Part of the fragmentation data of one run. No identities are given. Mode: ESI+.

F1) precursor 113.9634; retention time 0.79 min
strong (>30%): 80.1659 103.5092
medium (5-30%): 83.9764 94.5189

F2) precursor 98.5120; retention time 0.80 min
strong (>30%): 77.9985 87.0036

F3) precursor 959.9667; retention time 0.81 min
strong (>30%): 959.9667
medium (5-30%): 514.0815 623.9188 705.8065 723.8452 743.7911 762.2729 783.0939 788.9515 805.9779 821.8577 826.0575 838.0190 842.8426 852.5198 854.3899 857.0765 890.7901 910.8672 939.8506 947.3188 958.0037

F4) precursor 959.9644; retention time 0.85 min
strong (>30%): 402.1018 668.8169 867.7066 870.5959 957.9950 959.9656
medium (5-30%): 205.0791 302.1718 333.3101 421.9086 453.9398 533.8657 543.8377 646.3571 722.0487 775.3965 792.5958 793.2955 833.9088 864.0156 903.9023 955.9097

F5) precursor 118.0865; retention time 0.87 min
strong (>30%): 118.0865
medium (5-30%): 108.9486

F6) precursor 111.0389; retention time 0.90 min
strong (>30%): 87.0017 88.0189 97.0069 99.0149 102.0319 111.0376

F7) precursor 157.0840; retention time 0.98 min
strong (>30%): 93.0462 98.9492 137.9875 157.0834
medium (5-30%): 91.0967 102.9699 123.1379 132.9758 135.9657 139.9629

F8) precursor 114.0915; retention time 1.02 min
strong (>30%): 114.0904
medium (5-30%): 99.0262

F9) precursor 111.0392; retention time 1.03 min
strong (>30%): 87.0017 88.0246 90.9373 91.1099 99.0144 107.8722

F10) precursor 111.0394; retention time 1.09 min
strong (>30%): 87.0128 96.0090 97.0265 99.0117
medium (5-30%): 99.0579 99.0895

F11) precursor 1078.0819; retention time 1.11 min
strong (>30%): 157.0854
medium (5-30%): 159.0866 278.8980 505.7231 551.6215 584.4568 626.5731 706.0388 847.2980 875.8716 901.6987 901.9255 903.9625 906.9834 907.8757 950.7727 974.3386 975.8346 997.6277 1000.5558 1002.7327 1039.9733

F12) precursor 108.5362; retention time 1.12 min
strong (>30%): 90.9488 99.9881 100.0994

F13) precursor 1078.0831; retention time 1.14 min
strong (>30%): 157.0859 158.0874
medium (5-30%): 154.1015 155.0704 403.8021 416.9339 605.0068 706.9373 748.9235 756.7287 762.9921 881.9658 889.8115 916.0103 922.0186 922.3627 947.1049 963.3187 995.9522 1012.9884 1033.9690 1037.9808

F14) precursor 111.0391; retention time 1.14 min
strong (>30%): 79.0149 87.0048 88.0246 91.0284 97.0286 99.0134 104.1047 111.0398

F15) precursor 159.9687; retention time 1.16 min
strong (>30%): 97.9805 159.9714
medium (5-30%): 78.0055 95.0879 98.0632 112.9669 113.0577 113.9621 121.9648 131.9728 141.9550 141.9740 149.0597

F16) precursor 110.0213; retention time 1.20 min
strong (>30%): 87.0055 88.0246 97.0281 110.0219
medium (5-30%): 90.0108

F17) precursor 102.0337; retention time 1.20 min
strong (>30%): 90.3450 97.0305 97.5285 99.5301
medium (5-30%): 91.0246

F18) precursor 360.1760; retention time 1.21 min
strong (>30%): 106.0425 163.0750 164.0757 317.2067 341.9746
medium (5-30%): 164.9160 266.1850 278.9511 295.1874 317.0226 320.9067 331.2086 349.4036 356.1093 356.1355
weak (<5%): 109.9406

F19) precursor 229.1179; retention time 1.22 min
strong (>30%): 118.0865 153.1234 163.9576 171.9200 183.1144 184.1030 204.9711 210.1607 210.9771 229.1147
medium (5-30%): 99.9960 115.0897 128.9492 143.1038 149.0622 159.9679 166.0899 210.8385 211.1012 212.7972
weak (<5%): 224.1470

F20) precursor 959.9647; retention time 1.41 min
strong (>30%): 249.0592 454.9489 498.1717 959.9717
medium (5-30%): 227.0882 327.9715 397.9831 553.7483 559.9122 613.8354 616.9818 657.7590 659.9787 710.3508 718.0647 744.1168 855.3376 856.1053 864.9283 935.7905 945.1667 957.9829

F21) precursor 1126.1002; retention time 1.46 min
strong (>30%): 114.0577 188.0695 189.0740 205.0966 206.1009 922.0062
medium (5-30%): 189.0941 227.0792 460.0129 677.9741 758.0583 766.9180 785.1371 874.0551 914.0200 915.7397 918.6115 922.1757 923.9998 982.6031 1036.0029 1063.7836

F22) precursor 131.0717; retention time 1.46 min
strong (>30%): 113.9622 114.0981 115.0748
medium (5-30%): 105.0255

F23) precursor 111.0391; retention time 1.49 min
strong (>30%): 87.0074 88.0209 96.0072 99.0102
medium (5-30%): 87.0760 98.9235 99.9523

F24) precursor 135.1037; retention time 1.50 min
strong (>30%): 89.0629 97.9964 117.0516 117.0925 135.1056

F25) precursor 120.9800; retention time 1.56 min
strong (>30%): 90.5255 99.2599 99.5321 108.5362
medium (5-30%): 84.9668 92.2312 106.5283

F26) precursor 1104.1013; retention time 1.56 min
strong (>30%): 183.1004 184.0977 185.1025 514.7222 554.0058 591.1567 872.3636 910.1001
medium (5-30%): 181.0865 565.7510 618.0244 672.9886 718.1556 913.1432 943.9802 945.0021 951.2334 1012.8056 1039.9359 1042.0974 1058.1572 1063.1294

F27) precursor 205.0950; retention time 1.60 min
strong (>30%): 76.0740 98.9868 113.9643 118.0646 127.0757 133.0745 146.0607 163.0679 173.0584 181.9488 186.9624 188.0705
medium (5-30%): 144.0781 205.0964

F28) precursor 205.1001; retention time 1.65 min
strong (>30%): 90.9735 111.0755 129.0938 141.9623 159.0911 163.9398 169.9760 181.0517 181.9516 186.0395 188.0661
medium (5-30%): 123.0917 132.0788 163.9678 170.0641 187.1093
weak (<5%): 83.0373

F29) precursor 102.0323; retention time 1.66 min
strong (>30%): 84.9558 88.0223 91.0209

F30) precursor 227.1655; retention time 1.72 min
strong (>30%): 126.1005 140.0502 149.0593 149.1011 166.1232 181.9541 183.1142 195.0920 198.8977 209.1532 212.1047
medium (5-30%): 140.0290 211.1099

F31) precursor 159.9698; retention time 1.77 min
strong (>30%): 97.9669 98.9690 102.9699 113.9622 131.9727 138.0366 140.0055 141.0948 141.9536 142.0926 159.9720
medium (5-30%): 118.0625 143.1062 143.9923

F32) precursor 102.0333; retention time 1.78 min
strong (>30%): 79.0160 88.0229 97.0284

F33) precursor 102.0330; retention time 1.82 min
strong (>30%): 79.0173 88.0228 97.0286 97.5305 99.5290

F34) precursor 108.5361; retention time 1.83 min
strong (>30%): 87.0037 90.9450 96.0085 98.0200

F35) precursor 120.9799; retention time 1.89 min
strong (>30%): 84.9587 102.0320 102.9678 111.0356

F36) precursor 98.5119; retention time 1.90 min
strong (>30%): 87.0037 88.8641 96.0071

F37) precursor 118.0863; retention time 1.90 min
strong (>30%): 118.0861
medium (5-30%): 99.0481

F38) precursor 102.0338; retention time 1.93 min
strong (>30%): 79.0156 88.0284 99.5303
weak (<5%): 96.8368

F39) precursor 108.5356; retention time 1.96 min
strong (>30%): 87.0037 96.0099 97.5128 98.5125

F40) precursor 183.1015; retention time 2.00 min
strong (>30%): 97.9679 99.9563 106.1039 110.0345 113.9632 123.0871 125.0379 125.0601 131.9739 133.0277 137.0565 141.9564 143.9993 159.9695 160.9727 164.9466 183.1034
medium (5-30%): 140.9762 155.1100 157.0671 166.0847 177.9797

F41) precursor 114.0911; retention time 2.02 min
strong (>30%): 114.0904
medium (5-30%): 113.0219 114.1087

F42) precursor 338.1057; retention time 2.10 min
strong (>30%): 111.0754 137.0597 167.0675 175.1015 193.9995 221.0831 258.1321 287.1147 319.1891 338.1091
medium (5-30%): 210.0887 224.7486 226.0439 266.2597 312.1852 321.3201

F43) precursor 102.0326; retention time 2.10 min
strong (>30%): 79.0176 97.0268
medium (5-30%): 81.8909

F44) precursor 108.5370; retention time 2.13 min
strong (>30%): 87.0046 88.9653 90.9526

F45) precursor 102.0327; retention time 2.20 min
strong (>30%): 84.9631 88.0250 89.0235 97.0247

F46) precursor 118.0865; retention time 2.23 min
strong (>30%): 118.0866
medium (5-30%): 105.5191

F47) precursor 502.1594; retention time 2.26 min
strong (>30%): 137.0579 177.0721 185.0780 345.9455 499.9869 502.1649
medium (5-30%): 245.0445 283.9839 288.0249 288.1970 303.1312 317.0794 324.1163 332.1247 355.0111 369.1273 372.1546 396.8615 473.0917 488.5924 494.1933 498.2851

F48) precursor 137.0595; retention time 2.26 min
strong (>30%): 137.0612
medium (5-30%): 94.0402 101.0264 113.0325 122.0374

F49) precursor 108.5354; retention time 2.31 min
strong (>30%): 87.0018 98.5113
medium (5-30%): 75.5340
weak (<5%): 94.2312

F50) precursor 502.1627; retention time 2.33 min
strong (>30%): 502.1584
medium (5-30%): 114.0534 156.1044 177.0139 182.1419 183.1494 217.0170 229.0666 245.1534 283.1136 298.1321 306.2112 383.9470 406.1383 446.8483 456.9566 460.9171 471.1306 472.1020 479.2210 493.0846 500.5996

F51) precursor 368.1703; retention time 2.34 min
strong (>30%): 167.0718 263.2773 333.1306
medium (5-30%): 99.0441 134.0831 137.0617 168.0736 178.1052 184.9888 185.1050 203.0998 211.0723 215.1030 240.0507 273.0725 285.0099 303.1310 309.1857 323.0721 347.1037 349.2849 355.0710

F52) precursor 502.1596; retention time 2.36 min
strong (>30%): 170.0535 486.2398 499.2528 502.1617
medium (5-30%): 185.0780 191.9146 194.0825 257.0855 281.1068 282.1476 297.1272 301.0879 314.2220 317.0793 336.0087 415.2834 443.1244 450.8535 459.1476 471.1133 482.2764 500.2304

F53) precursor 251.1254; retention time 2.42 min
strong (>30%): 251.1261
medium (5-30%): 99.0441 99.0798 102.0601 105.0317 107.0851 111.0440 120.0798 136.0724 173.0787 184.9510 188.1140 193.0842 215.0506 215.0916 217.0990 233.1161 235.1694

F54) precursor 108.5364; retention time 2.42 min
strong (>30%): 90.9545 97.5148 98.5109
medium (5-30%): 98.6390

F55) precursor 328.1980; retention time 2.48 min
strong (>30%): 88.0377 93.0673 118.0841 131.8687 132.0422 132.0993 172.1365 183.1179 187.1419 194.0190 201.8638 238.0775 258.0779 261.0629 268.1576 303.0851 310.2214 311.1596 326.0878
medium (5-30%): 119.9296 136.0724 177.8613

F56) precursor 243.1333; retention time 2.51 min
strong (>30%): 86.0937 95.1112 99.0421 101.0603 132.1024 143.1034 149.0573 151.0737 155.0728 155.1025 180.0365 191.1030 196.1317 207.1364 209.1129 225.1241
medium (5-30%): 197.1409

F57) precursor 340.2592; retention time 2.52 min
strong (>30%): 88.0414 96.0772 121.1058 125.0245 129.1027 141.0753 166.1180 181.0488 202.1207 203.1252 209.1617 227.1719 252.9395 279.1171 281.1400 307.1162 315.0612 322.2492 325.1799 332.2223 336.0232 340.2622

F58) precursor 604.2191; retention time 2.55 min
strong (>30%): 149.0549 177.0508 181.0508 182.0533 191.0673 216.0866 243.1342 249.1096 251.0177 265.1449 275.0503 279.8948 289.0817 343.2145 349.1249 352.1140 367.0142 498.0762 530.0877 543.0269 551.6167 595.9264

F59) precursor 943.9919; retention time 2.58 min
strong (>30%): 254.9990 331.1510 423.1350 771.5386 943.9895
medium (5-30%): 193.0870 292.0912 303.0920 329.2437 351.1377 381.2215 394.1417 433.1343 463.1137 499.1555 565.0230 686.0941 691.0236 703.3006 761.5984 941.0339 942.1686

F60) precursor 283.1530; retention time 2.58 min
strong (>30%): 212.0787 251.0889 265.1444 267.1559
medium (5-30%): 132.0948 143.1039 171.0038 171.1156 175.1595 203.1000 231.0356 247.1371 255.0435 260.0938 261.0983 265.0707 267.1234 267.1786 269.1612 276.9793

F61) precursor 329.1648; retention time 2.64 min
strong (>30%): 98.9847 113.0599 145.0796 149.0615 149.0960 150.0712 173.0609 190.9684 209.0439 213.1714 215.1030 233.0839 235.1388 269.1316 270.1534 273.1382 275.1196 287.0136 311.1287 327.1834 327.2445 329.1656

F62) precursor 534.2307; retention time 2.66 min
strong (>30%): 137.0594 147.0497 172.1155 179.0711 211.0781 271.0974 273.1074 285.1094 297.1120
medium (5-30%): 149.0525 171.1155 176.0471 183.0767 187.0773 261.0531 267.1167 304.1275 315.1239 369.9373 382.1028 389.1373 434.1979

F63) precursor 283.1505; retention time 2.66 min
strong (>30%): 124.0794 152.0698 157.1069 189.0955 204.1182 220.0821 223.1391 224.8946 239.1245 247.1369 249.1944 265.1403 266.1396 267.1817 283.1535
medium (5-30%): 160.1163 246.1441 265.2194 279.2401

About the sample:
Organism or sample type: Homo sapiens
Instrument: maXis
Study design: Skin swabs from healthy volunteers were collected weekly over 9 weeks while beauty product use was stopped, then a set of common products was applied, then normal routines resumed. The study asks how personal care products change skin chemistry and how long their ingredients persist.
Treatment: personal products resumed
Clinical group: healthy
Material: skin swab, Foot
Time: week 9
Method: C18 positive ESI, maXis Q-TOF
Title: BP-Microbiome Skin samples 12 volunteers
